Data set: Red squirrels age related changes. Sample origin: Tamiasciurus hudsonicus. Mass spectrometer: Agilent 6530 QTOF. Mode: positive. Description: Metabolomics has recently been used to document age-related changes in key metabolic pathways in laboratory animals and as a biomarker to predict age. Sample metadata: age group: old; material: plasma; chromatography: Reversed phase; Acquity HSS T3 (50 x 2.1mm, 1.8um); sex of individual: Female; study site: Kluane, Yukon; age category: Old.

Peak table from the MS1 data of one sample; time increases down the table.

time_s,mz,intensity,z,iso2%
1445,400.765,1.9e4,2,-
1445,381.250,7.9e3,2,-
1445,379.253,5.0e3,-,-
1445,728.030,3.3e3,-,-
1446,732.035,1.0e4,2,-
1446,401.763,1.0e4,2,-
1446,728.555,6.6e3,1,-
1446,397.263,4.4e3,-,-
1446,731.035,3.9e3,-,-
1446,184.073,2.8e3,-,-
1446,380.252,1.6e4,2,-
1447,805.520,4.6e3,-,-
1447,786.040,3.4e3,2,-
1447,761.033,3.2e3,2,-
1447,788.530,5.9e3,-,-
1447,434.761,5.1e3,2,-
1447,796.517,2.9e3,-,-
1448,409.754,6.2e3,2,-
1448,631.576,5.5e3,1,-
1448,824.578,2.9e3,-,-
1448,143.031,3.0e3,-,-
1449,899.709,1.5e4,1,-
1449,877.727,1.4e4,1,-
1449,774.043,5.6e3,2,-
1449,917.721,3.7e3,1,-
1449,896.764,3.3e3,1,-
1449,671.573,3.3e3,-,-
1449,526.329,2.8e3,-,-
1449,729.531,4.7e3,-,-
1449,361.167,4.1e3,-,-
1449,403.755,3.7e3,2,-
1449,890.522,3.1e3,1,-
1449,886.504,3.1e3,1,-
1449,896.538,3.0e3,-,-
1449,372.750,3.0e3,-,-
1450,825.544,6.9e3,2,-
1450,431.748,5.1e3,2,-
1450,810.558,4.2e3,-,-
1450,430.747,3.3e3,2,-
1450,908.495,2.9e3,1,75
1450,432.748,2.8e3,2,-
1450,391.755,8.9e3,2,-
1450,794.539,4.2e3,-,-
1450,804.034,3.5e3,-,-
1450,800.538,3.4e3,2,-
1451,764.525,9.7e3,1,-
1451,813.541,8.6e3,2,-
1451,816.547,5.6e3,2,-
1451,464.314,3.0e3,-,-
1451,824.032,2.9e3,2,-
1454,801.540,1.8e4,2,-
1454,810.530,1.0e4,2,-
1454,788.537,8.0e3,2,-
1454,285.133,5.3e3,-,-
1454,420.748,5.1e3,2,-
1454,810.024,3.0e3,-,-
1454,502.330,1.4e4,1,-
1454,419.748,1.0e4,2,-
1454,337.167,8.4e3,-,-
1454,792.037,4.4e3,1,-
1454,775.547,3.7e3,2,-
1454,339.163,3.5e3,-,-
1454,798.023,3.2e3,-,-
1455,762.512,6.5e3,1,-
1455,418.748,4.2e3,2,-
1455,751.571,1.5e4,1,11
1455,884.496,4.5e3,1,-
1455,384.272,4.2e3,2,-
1455,923.498,3.5e3,1,30
1456,367.336,1.4e4,1,-
1456,615.263,1.0e4,1,17
1456,866.522,4.1e3,1,28
1456,820.556,3.1e3,-,-
1456,678.542,3.0e3,1,-
1456,147.953,2.8e3,-,-
1456,141.959,1.2e4,-,-
1456,824.574,8.0e3,1,-
1456,101.965,6.2e3,-,-
1456,116.986,6.1e3,-,-
1456,846.556,5.2e3,1,-
1456,159.982,5.0e3,-,-
1456,142.990,4.9e3,-,-
1456,369.352,4.8e3,1,-
1456,872.534,4.5e3,-,-
1456,716.559,4.3e3,-,-
1456,862.513,4.0e3,1,58
1456,874.492,2.9e3,1,-
1456,878.558,2.9e3,1,-
1457,145.955,1.7e4,-,-
1457,877.726,1.7e4,1,-
1457,140.995,1.3e4,-,-
1457,917.720,7.1e3,1,28
1457,856.579,4.8e3,1,-
1457,894.753,4.7e3,1,-
1457,810.547,3.8e3,-,-
1457,896.766,3.5e3,1,36
1457,126.986,3.1e3,-,-
1457,133.930,2.8e3,-,-
1457,99.969,1.6e4,-,-
1457,794.567,1.4e4,1,-
1457,469.365,1.1e4,1,-
1457,127.957,9.3e3,-,-
1457,816.547,9.2e3,1,-
1457,429.373,7.1e3,1,-
1457,173.961,6.4e3,-,-
1457,182.970,5.3e3,-,-
1457,776.541,5.1e3,2,-
1457,167.010,4.9e3,-,-
1457,671.575,3.9e3,1,-
1457,780.040,3.8e3,-,-
1457,155.003,3.8e3,-,-
1457,138.972,3.5e3,-,-
1457,738.540,3.2e3,-,-
1457,450.298,3.0e3,-,-
1457,599.503,2.8e3,1,-
1458,385.754,1.6e4,2,-
1458,174.958,4.7e3,-,-
1458,797.563,3.6e3,-,-
1458,98.962,3.4e3,-,-
1458,113.976,3.2e3,-,-
1458,214.988,2.8e3,-,-
1458,372.273,8.1e3,2,-
1458,404.762,4.2e3,2,-
1458,822.526,4.0e3,-,-
1458,800.532,3.1e3,-,-
1459,890.524,3.5e3,-,-
1459,775.050,3.3e3,-,-
1460,431.750,7.2e3,2,-
1460,430.751,4.4e3,2,-
1461,825.541,1.7e4,2,-
1461,834.544,7.9e3,-,-
1461,835.028,7.3e3,2,-
1461,430.747,4.1e3,2,-
1461,444.260,3.5e3,1,-
1461,766.545,6.1e3,-,-
1461,385.167,5.5e3,1,52
1462,478.330,1.6e4,1,-
1462,786.513,1.0e4,1,-
1462,739.573,9.8e3,-,-
1462,591.263,8.2e3,1,16
1462,854.566,7.0e3,1,-
1462,378.272,3.6e3,2,-
1462,813.542,1.1e4,2,-
1462,817.048,5.4e3,1,-
1462,822.531,4.7e3,2,-
1462,424.269,2.9e3,-,-
1463,866.525,2.9e3,1,-
1463,801.540,1.6e4,2,-
1463,811.027,7.6e3,1,17
1463,811.539,6.8e3,1,-
1463,361.169,6.8e3,1,47
1463,419.748,6.1e3,2,-
1463,418.747,4.0e3,-,-
1464,790.556,3.6e3,1,-
1465,720.556,6.7e3,1,15
1465,740.522,6.4e3,1,-
1465,789.542,4.8e3,2,-
1465,798.528,3.3e3,2,-
1466,762.575,3.5e3,-,-
1470,716.523,1.6e4,1,12
1470,833.587,1.5e4,-,-
1470,786.532,8.6e3,2,-
1471,777.541,1.6e4,2,-
1471,478.329,1.1e4,1,7
1471,790.543,8.1e3,1,-
1471,337.167,6.8e3,1,37
1471,770.568,6.6e3,-,-
1471,591.262,5.3e3,1,15
1471,420.260,4.0e3,-,-
1471,406.746,3.7e3,2,-
1471,789.539,3.0e3,-,-
1471,804.552,1.3e4,1,-
1471,792.581,1.0e4,1,-
1471,802.544,9.9e3,2,-
1471,407.748,5.0e3,2,-
1471,99.969,4.5e3,-,-
1471,854.569,3.8e3,1,27
1471,140.995,3.5e3,-,-
1471,754.572,3.3e3,-,-
1471,408.748,3.0e3,-,-
1472,125.986,1.7e4,1,-
1472,143.959,1.2e4,-,-
1472,802.550,1.2e4,2,-
1472,184.985,1.0e4,-,-
1472,168.982,8.1e3,-,-
1472,84.960,7.1e3,-,-
1472,812.034,6.3e3,1,-
1472,820.582,4.7e3,-,-
1472,145.954,4.6e3,-,-
1472,806.056,4.3e3,-,-
1472,186.981,4.1e3,-,-
1472,141.959,3.8e3,-,-
1472,814.563,3.1e3,-,-
1472,423.769,1.7e4,2,-
1472,827.555,5.5e3,2,-
1473,730.574,4.7e3,1,26
1473,432.754,3.3e3,2,-
1473,361.169,3.1e3,1,-
1473,791.043,3.0e3,-,-
1473,772.584,1.4e4,1,16
1473,768.565,1.3e4,1,-
1473,815.556,5.4e3,2,-
1473,824.544,4.1e3,2,-
1476,786.958,5.7e3,-,-
1477,812.548,8.0e3,2,-
1477,790.571,6.1e3,-,-
1478,803.557,1.5e4,2,-
1478,805.059,3.6e3,-,-
1478,792.572,3.3e3,-,-
1478,430.381,3.2e3,-,-
1478,504.345,9.2e3,1,8
1478,764.523,8.0e3,1,-
1478,431.389,6.3e3,1,-
1478,617.279,4.7e3,1,-
1478,420.756,4.5e3,2,-
1479,412.271,1.6e4,2,-
1479,143.959,1.2e4,-,-
1479,184.985,1.1e4,1,41
1479,168.983,8.6e3,1,-
1479,84.960,8.4e3,-,-
1479,748.535,7.3e3,1,-
1479,145.955,4.9e3,-,-
1479,141.959,4.3e3,-,-
1479,99.969,4.1e3,-,-
1479,842.568,3.5e3,1,46
1479,140.995,3.2e3,-,-
1479,886.511,3.1e3,1,50
1479,419.756,3.1e3,2,-
1479,385.282,3.0e3,2,-
1479,381.353,4.9e3,1,-
1480,777.068,3.8e3,2,-
1480,826.581,2.9e3,1,-
1481,591.265,7.7e3,-,-
1481,925.514,4.5e3,1,-
1482,788.573,1.7e4,-,-
1482,423.770,3.0e3,-,-
1482,780.558,1.4e4,1,-
1482,789.566,7.5e3,-,-
1482,877.728,6.9e3,1,48
1482,701.547,3.8e3,1,-
1482,819.061,3.8e3,-,-
1482,671.577,3.7e3,1,24
1483,856.581,1.1e4,1,-
1483,858.602,5.3e3,1,-
1483,718.576,6.9e3,1,16
1483,592.267,3.4e3,1,-
1484,816.581,7.4e3,-,-
1485,417.771,4.9e3,2,-
1485,778.553,3.7e3,2,-
1486,386.762,8.2e3,2,-
1486,764.553,4.6e3,1,-
1486,750.544,7.6e3,1,-
1486,776.572,4.0e3,-,-
1487,792.058,7.4e3,1,-
1487,605.279,4.8e3,1,17
1488,492.345,7.0e3,1,-
1488,337.167,5.5e3,-,-
1488,414.758,3.7e3,2,-
1488,700.527,7.5e3,1,-
1488,800.560,4.9e3,2,-
1488,127.958,4.6e3,-,-
1488,173.961,3.2e3,-,-
1488,814.065,3.1e3,-,-
1489,99.969,8.0e3,-,-
1489,730.539,7.2e3,-,-
1489,798.056,5.3e3,1,29
1489,807.052,5.2e3,-,-
1489,801.049,4.0e3,-,-
1489,413.760,2.8e3,2,-
1489,184.985,1.9e4,1,38
1489,813.599,1.0e4,-,-
1489,142.990,3.2e3,-,-
1490,168.983,1.6e4,1,-
1490,424.777,1.4e4,2,-
1490,145.954,9.1e3,1,15
1490,817.062,4.8e3,2,-
1490,420.757,4.4e3,-,-
1490,504.345,4.3e3,1,-
1490,433.766,3.5e3,2,-
1490,116.986,3.5e3,-,-
1490,825.557,3.2e3,2,-
1490,829.572,3.2e3,2,-
1490,101.965,2.9e3,-,-
1490,167.011,2.9e3,-,-
1490,619.293,2.9e3,1,-
1490,182.974,2.8e3,-,-
1490,84.960,1.5e4,-,-
1490,141.959,7.4e3,-,-
1490,140.995,6.7e3,-,-
1490,857.582,5.9e3,1,-
1490,412.768,4.1e3,-,-
1490,159.983,3.1e3,-,-
1490,617.279,2.8e3,1,-
1490,826.562,2.8e3,1,-
1491,804.570,6.5e3,2,-
1491,403.772,4.5e3,2,-
1491,479.333,3.5e3,-,-
1491,781.562,3.3e3,-,-
1491,823.602,3.0e3,-,-
1492,818.605,9.6e3,-,-
1492,726.543,7.0e3,-,-
1497,779.557,1.9e4,2,-
1497,788.545,9.2e3,2,-
1497,718.539,8.9e3,1,10
1497,702.543,8.7e3,1,12
1497,771.573,4.4e3,2,-
1497,421.268,4.4e3,2,-
1497,407.758,3.6e3,2,-
1497,478.330,1.6e4,1,5
1497,339.183,8.1e3,1,39
1497,726.543,7.2e3,1,-
1497,781.571,4.6e3,-,-
1497,407.755,4.0e3,2,-
1498,591.262,5.4e3,1,-
1498,734.602,3.6e3,1,-
1498,758.573,9.7e3,1,-
1498,733.619,6.4e3,-,-
1498,804.567,3.7e3,2,-
1498,807.572,3.3e3,-,-
1499,184.986,1.6e4,1,43
1499,145.954,8.3e3,-,-
1499,99.969,7.0e3,-,-
1499,819.580,5.3e3,-,-
1499,820.072,3.9e3,-,-
1499,825.560,3.7e3,2,-
1499,797.069,3.4e3,-,-
1499,817.062,9.2e3,-,-
1499,748.584,5.4e3,1,-
1499,853.573,3.8e3,2,-
1499,425.767,3.7e3,2,-
1499,182.969,3.0e3,-,-
1500,436.777,1.8e4,2,-
1500,141.959,6.4e3,-,-
1500,140.995,6.4e3,-,-
1500,506.362,6.3e3,1,-
1500,416.779,5.9e3,2,-
1500,116.986,3.0e3,-,-
1500,834.073,2.9e3,-,-
1500,101.965,2.8e3,-,-
1500,168.983,1.4e4,-,-
1500,84.960,1.3e4,-,-
1500,797.597,6.2e3,-,-
1500,127.957,4.0e3,-,-
1500,619.294,3.6e3,-,-
1500,445.764,3.1e3,2,-
1500,756.582,2.9e3,-,-
1501,820.582,8.3e3,1,-
1501,814.545,8.0e3,1,-
1501,838.603,4.5e3,-,-
1501,732.587,3.8e3,-,-
1501,801.598,3.7e3,-,-
1501,173.962,2.8e3,-,-
1501,774.598,1.7e4,1,-
1501,752.559,9.1e3,1,24
1501,829.570,4.6e3,2,-
1501,767.597,4.1e3,-,-
1501,830.570,3.7e3,1,-
1501,404.781,3.3e3,-,-
1502,815.056,3.8e3,2,-
1502,793.059,3.5e3,1,-
1502,504.346,9.8e3,1,-
1502,805.572,9.4e3,2,-
1502,815.065,3.8e3,1,-
1502,617.279,3.3e3,1,-
1503,790.610,4.3e3,-,-
1503,424.777,6.5e3,-,-
1503,818.072,5.3e3,1,-
1503,728.561,3.8e3,1,-
1503,827.063,3.6e3,2,-
1505,425.279,3.3e3,-,-
1506,768.554,1.7e4,1,-
1513,815.060,6.1e3,1,21
1513,805.573,1.6e4,2,-
1513,785.051,3.9e3,1,-
1513,507.365,3.5e3,1,-
1513,726.544,3.2e3,1,-
1513,391.754,3.0e3,2,-
1514,766.541,1.1e4,1,-
1514,785.584,3.8e3,-,-
1514,420.765,3.6e3,-,-
1514,817.574,3.4e3,2,-
1514,832.584,1.7e4,1,-
1514,782.590,1.1e4,1,-
1514,337.168,7.4e3,1,-
1514,421.765,5.6e3,2,-
1514,839.607,4.3e3,-,-
1514,143.031,4.0e3,-,-
1514,424.778,3.5e3,2,-
1514,422.764,3.0e3,2,-
1514,888.528,2.8e3,1,55
1515,437.785,4.5e3,2,-
1515,830.581,4.0e3,2,-
1515,820.591,3.5e3,-,-
1515,720.591,1.7e4,1,12
1515,761.591,6.2e3,-,-
1515,742.573,4.0e3,1,-
1515,816.568,3.2e3,-,-
1515,804.574,3.0e3,-,-
1515,834.084,2.9e3,-,-
1515,870.559,2.8e3,1,-
